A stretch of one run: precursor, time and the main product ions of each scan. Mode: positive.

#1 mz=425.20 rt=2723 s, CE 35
strong (>30%): 369.13
medium (5-30%): 191.11 193.09 221.13 247.14 351.15
weak (<5%): 165.08 175.09 179.18 195.19 213.21 219.10 229.07 231.18 295.12 313.15 357.17 407.30

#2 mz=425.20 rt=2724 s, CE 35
strong (>30%): 247.12 369.16
medium (5-30%): 191.06 193.08 221.17 351.22
weak (<5%): 165.12 175.08 179.05 195.17 213.19 219.18 229.16 231.20 295.17 313.06 357.22 407.19

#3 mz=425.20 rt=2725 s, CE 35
strong (>30%): 369.11
medium (5-30%): 191.09 193.06 221.19 247.14 351.24
weak (<5%): 165.11 175.16 179.13 195.10 213.13 219.20 229.22 231.20 295.06 313.20 357.21 407.23

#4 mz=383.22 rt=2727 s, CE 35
strong (>30%): 259.21 271.13 315.21 327.16
medium (5-30%): 313.18
weak (<5%): 137.15 161.07 191.13 203.19 205.18 257.21 273.29 285.22 299.15 309.25 323.22 341.14 365.18

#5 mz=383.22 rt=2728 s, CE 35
strong (>30%): 259.13 271.12 315.12 327.14
medium (5-30%): 257.10 313.20
weak (<5%): 137.15 161.17 191.11 203.21 205.25 273.24 285.18 299.19 309.18 323.26 341.23 365.26

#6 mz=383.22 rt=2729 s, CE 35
strong (>30%): 259.09 271.17 315.20 327.16
medium (5-30%): 313.21 341.21
weak (<5%): 137.11 161.12 191.15 203.09 205.24 257.14 273.20 285.11 299.25 309.10 323.23 365.19

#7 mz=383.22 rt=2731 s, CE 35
strong (>30%): 259.12 271.12 315.12 327.14
medium (5-30%): 313.15
weak (<5%): 137.14 161.02 191.20 203.20 205.18 257.16 267.13 273.20 285.12 309.21 323.17 341.21 365.23

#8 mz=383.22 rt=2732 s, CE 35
strong (>30%): 259.15 271.23 315.12 327.16
medium (5-30%): 313.16 341.25
weak (<5%): 137.09 191.18 203.20 205.22 257.23 267.14 273.31 285.12 299.23 309.23 323.12 365.21

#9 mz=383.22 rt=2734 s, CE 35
strong (>30%): 259.13 271.11 315.13 327.17
medium (5-30%): 313.15
weak (<5%): 137.19 161.06 191.03 203.17 205.11 257.14 273.31 285.17 299.21 309.26 323.17 341.25 365.28

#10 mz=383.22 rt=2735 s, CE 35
strong (>30%): 259.10 271.11 315.17 327.16
medium (5-30%): 285.22 313.27
weak (<5%): 137.09 161.13 191.18 203.19 205.21 257.13 267.20 273.25 309.34 323.28 341.24 365.26

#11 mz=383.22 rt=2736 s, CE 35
strong (>30%): 259.11 271.20 327.16
medium (5-30%): 285.20 309.30 313.14 315.14 341.21
weak (<5%): 137.11 161.15 191.20 203.24 205.17 257.12 267.15 273.26 323.21 365.26

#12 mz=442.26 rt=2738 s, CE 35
strong (>30%): 369.09 425.16
medium (5-30%): 313.19
weak (<5%): 301.20 309.23 327.27 351.21 357.08 383.26 407.19

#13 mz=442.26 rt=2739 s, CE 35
strong (>30%): 313.09 369.07 425.24
weak (<5%): 301.06 309.29 327.27 351.19 357.13 383.22 407.21

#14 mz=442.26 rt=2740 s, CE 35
strong (>30%): 313.07 369.07 425.14
weak (<5%): 301.07 309.27 327.18 351.23 357.08 383.30 407.24

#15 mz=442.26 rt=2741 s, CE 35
strong (>30%): 313.12 369.12 425.23
weak (<5%): 301.16 309.28 327.15 351.22 357.04 383.31 407.24

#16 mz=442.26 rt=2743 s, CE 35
strong (>30%): 369.09 425.15
medium (5-30%): 313.12
weak (<5%): 301.19 309.20 327.19 351.15 357.09 383.25 407.11

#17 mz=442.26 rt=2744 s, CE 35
strong (>30%): 369.10 425.24
medium (5-30%): 313.10
weak (<5%): 301.08 309.22 327.17 351.18 357.13 383.22 407.11

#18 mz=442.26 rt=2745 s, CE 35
strong (>30%): 369.11 425.12
medium (5-30%): 313.11
weak (<5%): 301.15 309.15 327.22 351.26 357.13 383.26 407.25

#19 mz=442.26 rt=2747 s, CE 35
strong (>30%): 369.12 425.11
medium (5-30%): 313.09
weak (<5%): 301.07 309.27 327.24 351.13 357.12 383.29 407.16

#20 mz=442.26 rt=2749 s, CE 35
strong (>30%): 369.12 425.11
medium (5-30%): 313.08
weak (<5%): 301.13 309.23 327.24 351.23 357.12 383.23 407.10

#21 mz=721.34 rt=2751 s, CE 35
strong (>30%): 647.18 649.32 665.19 703.22
medium (5-30%): 323.25 325.21 337.10 341.17 379.27 397.29 591.23 593.18 609.23 631.34 653.30 664.46
weak (<5%): 281.23 663.17

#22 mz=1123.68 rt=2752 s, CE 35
strong (>30%): 1065.62
medium (5-30%): 994.60 1105.65
weak (<5%): 863.42 898.52 948.58 1037.62 1061.71 1066.68 1095.65

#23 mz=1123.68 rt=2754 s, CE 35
strong (>30%): 1065.62
medium (5-30%): 994.58 1105.65
weak (<5%): 863.40 898.51 948.58 1037.63 1061.73 1066.69 1095.65 1106.73

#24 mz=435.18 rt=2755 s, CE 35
strong (>30%): 393.13
medium (5-30%): 255.16 377.17 403.10 420.27
weak (<5%): 298.10 311.08 360.12 365.08 366.12 378.47 379.20 390.16 391.05 394.33 404.23 417.42 421.22

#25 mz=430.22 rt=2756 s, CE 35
strong (>30%): 371.12 413.10
medium (5-30%): 357.02
weak (<5%): 315.25

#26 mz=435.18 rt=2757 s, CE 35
strong (>30%): 393.20
medium (5-30%): 255.22 377.17 391.03 394.33 403.29 420.30
weak (<5%): 298.21 348.40 361.30 366.05 378.26 379.34 392.03 402.28 404.29 417.13 421.29

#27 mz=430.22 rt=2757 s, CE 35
strong (>30%): 371.13 413.08
medium (5-30%): 357.12
weak (<5%): 315.18

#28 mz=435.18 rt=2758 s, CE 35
strong (>30%): 377.18 393.25
medium (5-30%): 255.16 366.17 394.25 403.26 420.17
weak (<5%): 297.25 298.20 303.33 365.17 379.35 391.26 392.11 401.14 402.31 405.23 417.27

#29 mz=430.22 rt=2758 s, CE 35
strong (>30%): 371.15 413.09
medium (5-30%): 357.05
weak (<5%): 315.21 345.05

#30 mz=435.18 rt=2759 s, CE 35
strong (>30%): 393.24
medium (5-30%): 255.17 377.15 391.13 394.30 403.28 420.17
weak (<5%): 298.26 359.17 360.19 361.26 366.24 378.31 379.04 402.39 405.20 417.23 420.92

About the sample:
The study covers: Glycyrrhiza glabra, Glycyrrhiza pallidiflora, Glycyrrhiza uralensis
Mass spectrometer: LTQ-FT (Thermo Fisher Scientific)
This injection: tissue: leaf; isolate: KDRI2022_SE34_GG0001; organism: Glycyrrhiza glabra
Dataset: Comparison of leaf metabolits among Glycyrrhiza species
